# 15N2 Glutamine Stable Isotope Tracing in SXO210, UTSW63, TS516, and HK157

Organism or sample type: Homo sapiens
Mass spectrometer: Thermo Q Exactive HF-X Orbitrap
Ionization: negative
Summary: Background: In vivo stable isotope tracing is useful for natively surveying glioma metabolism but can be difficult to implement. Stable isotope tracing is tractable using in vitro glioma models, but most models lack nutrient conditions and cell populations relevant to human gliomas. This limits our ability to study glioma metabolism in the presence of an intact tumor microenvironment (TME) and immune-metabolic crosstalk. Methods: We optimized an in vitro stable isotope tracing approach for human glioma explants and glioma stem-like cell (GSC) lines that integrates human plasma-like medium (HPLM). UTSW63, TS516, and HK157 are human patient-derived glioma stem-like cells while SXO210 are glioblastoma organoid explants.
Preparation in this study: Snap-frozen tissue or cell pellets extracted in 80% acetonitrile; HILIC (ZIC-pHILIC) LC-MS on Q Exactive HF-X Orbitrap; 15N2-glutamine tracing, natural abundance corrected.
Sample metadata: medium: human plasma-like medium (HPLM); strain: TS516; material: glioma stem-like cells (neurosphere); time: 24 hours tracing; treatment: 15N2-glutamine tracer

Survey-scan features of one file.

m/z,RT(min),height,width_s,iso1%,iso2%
120.035,7.85,5.2e4,15,-,-
127.051,7.87,7.3e5,10,-,-
103.066,7.87,2.1e5,8,-,-
262.973,7.87,1.5e5,5,-,-
127.029,7.87,1.3e5,9,-,-
218.994,7.87,1.3e5,7,-,-
224.855,7.87,1.2e5,6,-,-
720.060,7.87,9.7e4,6,-,-
261.976,7.87,8.5e4,6,-,-
336.905,7.87,8.4e4,6,-,-
263.973,7.87,6.9e4,5,-,-
598.012,7.87,5.8e4,5,-,-
237.124,7.87,4.6e4,32,-,-
197.010,7.87,4.6e4,9,-,-
167.010,7.87,3.7e4,18,-,-
203.020,7.88,5.6e5,9,-,-
541.050,7.88,2.7e5,10,26,-
220.988,7.88,2.6e5,8,-,-
662.102,7.88,2.0e5,8,34,-
156.001,7.88,1.9e5,61,-,-
219.991,7.88,1.8e5,7,-,-
332.078,7.88,8.7e4,5,-,-
222.985,7.88,8.5e4,8,-,-
326.122,7.88,8.4e4,9,-,-
146.069,7.88,7.6e4,5,-,-
264.970,7.88,6.5e4,7,-,-
300.892,7.88,4.1e4,7,-,-
316.104,7.90,4.6e5,6,-,-
315.107,7.90,4.2e5,6,-,-
169.037,7.90,4.1e5,7,-,-
317.101,7.90,3.7e5,6,-,-
168.041,7.90,2.3e5,8,-,-
314.110,7.90,1.8e5,6,-,-
232.033,7.90,1.7e5,7,-,-
167.043,7.90,1.4e5,7,-,-
327.119,7.90,1.2e5,9,-,-
321.021,7.90,8.3e4,8,-,-
121.944,7.90,7.7e4,8,-,-
562.035,7.90,6.0e4,9,-,-
333.075,7.90,5.8e4,6,-,-
254.035,7.90,5.6e4,10,-,-
245.033,7.90,5.4e4,6,-,-
141.048,7.90,4.9e4,21,-,-
320.024,7.90,4.7e4,6,-,-
112.004,7.90,4.5e4,8,-,-
229.059,7.92,1.4e5,8,-,-
136.991,7.92,1.0e5,62,-,-
146.966,7.92,9.1e4,12,-,-
231.036,7.92,8.1e4,7,-,-
184.014,7.92,6.7e4,5,-,-
227.065,7.92,6.5e4,9,-,-
251.041,7.92,6.4e4,6,-,-
208.000,7.92,4.4e4,14,-,-
379.909,7.92,3.9e4,7,-,-
267.015,7.92,3.8e4,5,-,-
129.032,7.94,2.3e5,6,-,-
102.056,7.94,8.8e4,9,-,-
228.062,7.94,7.5e4,8,-,-
328.925,7.94,6.5e4,10,-,-
209.030,7.94,5.9e4,10,-,-
116.928,7.94,5.4e4,6,-,-
215.091,7.94,4.1e4,10,-,-
189.004,7.96,7.1e5,8,-,-
301.091,7.96,2.2e5,5,-,-
288.909,7.96,1.7e5,8,-,-
300.094,7.96,1.5e5,6,-,-
242.051,7.96,1.1e5,20,-,-
96.977,7.96,7.7e4,21,-,-
212.928,7.96,6.6e4,9,-,-
299.097,7.96,6.4e4,5,-,-
96.009,7.96,5.7e4,18,-,-
287.911,7.96,5.6e4,5,-,-
313.931,7.96,5.6e4,6,-,-
94.998,7.96,5.2e4,18,-,-
412.031,7.96,5.1e4,6,-,-
142.929,7.96,4.1e4,10,-,-
232.924,7.98,4.2e5,9,-,-
286.912,7.98,3.2e5,9,-,-
116.972,7.98,3.0e5,10,-,-
191.002,7.98,1.9e5,7,-,-
336.898,7.98,1.3e5,12,-,-
204.978,7.98,7.2e4,6,-,-
233.924,7.98,6.4e4,8,-,-
316.879,7.98,6.2e4,9,-,-
235.031,7.98,5.7e4,6,-,-
212.075,7.98,4.3e4,16,-,-
113.035,8.00,6.5e5,8,-,-
154.947,8.00,5.8e5,10,-,-
285.081,8.00,2.8e5,6,-,-
153.028,8.00,2.3e5,7,-,-
232.979,8.00,1.9e5,13,-,-
213.049,8.00,1.8e5,7,-,-
216.023,8.00,1.8e5,6,-,-
235.953,8.00,1.7e5,14,-,-
174.954,8.00,1.4e5,10,-,-
181.009,8.00,1.2e5,12,-,-
190.002,8.00,1.0e5,6,-,-
141.020,8.00,8.8e4,24,-,-
220.944,8.00,8.2e4,8,-,-
155.947,8.00,7.7e4,12,-,-
